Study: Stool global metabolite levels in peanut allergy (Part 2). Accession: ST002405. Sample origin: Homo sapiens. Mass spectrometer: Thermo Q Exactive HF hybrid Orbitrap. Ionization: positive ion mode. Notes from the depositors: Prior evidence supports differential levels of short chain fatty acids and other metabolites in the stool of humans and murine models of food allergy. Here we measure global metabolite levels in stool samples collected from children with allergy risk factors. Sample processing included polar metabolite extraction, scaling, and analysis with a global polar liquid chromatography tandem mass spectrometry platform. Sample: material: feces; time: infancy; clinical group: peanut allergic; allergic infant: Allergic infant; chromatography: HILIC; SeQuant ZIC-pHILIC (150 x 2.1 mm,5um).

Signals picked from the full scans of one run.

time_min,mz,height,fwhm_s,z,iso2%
5.87,280.1305,2.7e5,22,-,-
5.87,116.0483,2.7e5,18,-,-
5.87,132.1024,2.6e5,16,-,-
5.87,216.0868,2.4e5,28,-,-
5.87,259.1303,1.8e5,28,-,-
5.87,442.2352,1.6e5,30,-,-
5.87,413.2420,1.5e5,15,-,-
5.90,266.1051,9.9e5,18,1,-
5.90,170.0817,7.7e5,33,-,-
5.90,249.0608,7.0e5,18,-,-
5.90,441.2368,6.1e5,34,1,-
5.90,358.1326,3.4e5,34,-,-
5.90,342.1680,3.1e5,20,-,-
5.90,167.0280,2.9e5,13,-,-
5.90,266.1495,2.7e5,24,-,-
5.90,88.0763,2.3e5,27,-,-
5.90,98.0605,2.0e5,18,-,-
5.90,360.2113,1.9e5,26,-,-
5.90,216.0875,1.7e5,31,-,-
5.90,184.0974,1.6e5,26,-,-
5.90,210.1133,1.5e5,16,-,-
5.93,152.0712,8.3e5,19,-,-
5.93,441.2325,5.7e5,36,1,-
5.93,342.1645,3.5e5,20,-,-
5.93,358.1364,2.7e5,34,-,-
5.93,227.0397,2.6e5,10,-,-
5.93,318.0924,2.6e5,26,-,-
5.93,214.1188,2.5e5,24,-,-
5.93,248.0946,1.5e5,18,-,-
5.96,167.0568,5.2e5,16,-,-
5.96,244.1295,4.5e5,21,1,-
5.96,157.0977,3.9e5,18,-,-
5.96,228.0875,3.3e5,22,-,-
5.96,424.1926,2.6e5,33,-,-
5.96,88.0765,1.9e5,30,-,-
5.96,210.0878,1.9e5,13,-,-
5.96,189.1704,1.8e5,24,-,-
5.96,189.0759,1.7e5,19,-,-
5.96,184.0609,1.5e5,30,-,-
5.99,253.1288,3.7e5,11,-,-
5.99,116.0941,2.6e5,21,-,-
5.99,218.1395,2.6e5,24,-,-
5.99,271.1627,2.4e5,32,-,-
5.99,230.1025,2.0e5,29,-,-
5.99,490.2425,1.9e5,21,-,-
5.99,173.0930,1.9e5,11,-,-
5.99,268.1282,1.6e5,32,-,-
6.02,203.1031,4.2e5,35,-,-
6.02,228.0862,2.9e5,18,-,-
6.02,134.0274,2.6e5,10,-,-
6.02,532.1494,2.5e5,41,-,-
6.02,223.1200,2.0e5,13,-,-
6.04,251.1066,8.5e5,24,-,-
6.04,251.1148,5.2e5,45,-,-
6.04,295.1641,3.6e5,26,-,-
6.04,118.0867,3.6e5,21,-,-
6.04,114.0919,3.6e5,66,-,-
6.04,320.1835,3.4e5,38,-,-
6.04,209.1292,3.3e5,11,-,-
6.04,203.1396,1.7e5,18,-,-
6.04,184.0613,1.6e5,17,-,-
6.04,226.0829,1.6e5,20,-,-
6.04,303.1691,1.6e5,56,-,-
6.04,446.2310,1.4e5,32,-,-
6.07,488.2627,8.4e5,13,-,-
6.07,209.1289,4.8e5,19,-,-
6.07,295.1668,4.7e5,30,-,-
6.07,202.1073,3.9e5,8,-,-
6.07,134.0816,3.7e5,21,-,-
6.07,267.1350,3.3e5,32,-,-
6.07,208.0646,2.8e5,21,-,-
6.07,283.1414,2.4e5,28,-,-
6.07,276.1357,2.3e5,22,-,-
6.07,214.1195,2.3e5,23,-,-
6.07,223.1189,2.2e5,16,-,-
6.07,318.0892,2.1e5,25,-,-
6.07,170.0929,2.0e5,14,-,-
6.07,189.0772,1.9e5,25,-,-
6.07,294.1827,1.8e5,24,-,-
6.07,240.1090,1.8e5,42,-,-
6.07,236.1041,1.6e5,30,-,-
6.09,204.0871,7.6e5,30,-,-
6.09,382.1955,6.0e5,25,1,-
6.09,253.1295,5.2e5,27,-,-
6.09,286.1751,4.4e5,46,-,-
6.09,244.1296,4.2e5,32,-,-
6.09,268.1051,4.1e5,18,-,-
6.09,218.1032,3.3e5,28,-,-
6.09,424.1880,2.7e5,29,-,-
6.09,135.1019,2.1e5,15,-,-
6.09,303.1720,2.0e5,27,-,-
6.09,190.0500,1.9e5,16,-,-
6.11,382.1992,5.3e5,28,1,-
6.11,290.1722,5.0e5,64,-,-
6.11,262.1199,3.0e5,13,-,-
6.11,226.1196,2.8e5,10,-,-
6.11,226.1074,2.0e5,24,-,-
6.14,134.0276,5.9e5,10,-,-
6.14,445.2279,5.7e5,31,-,-
6.14,268.1029,4.7e5,21,-,-
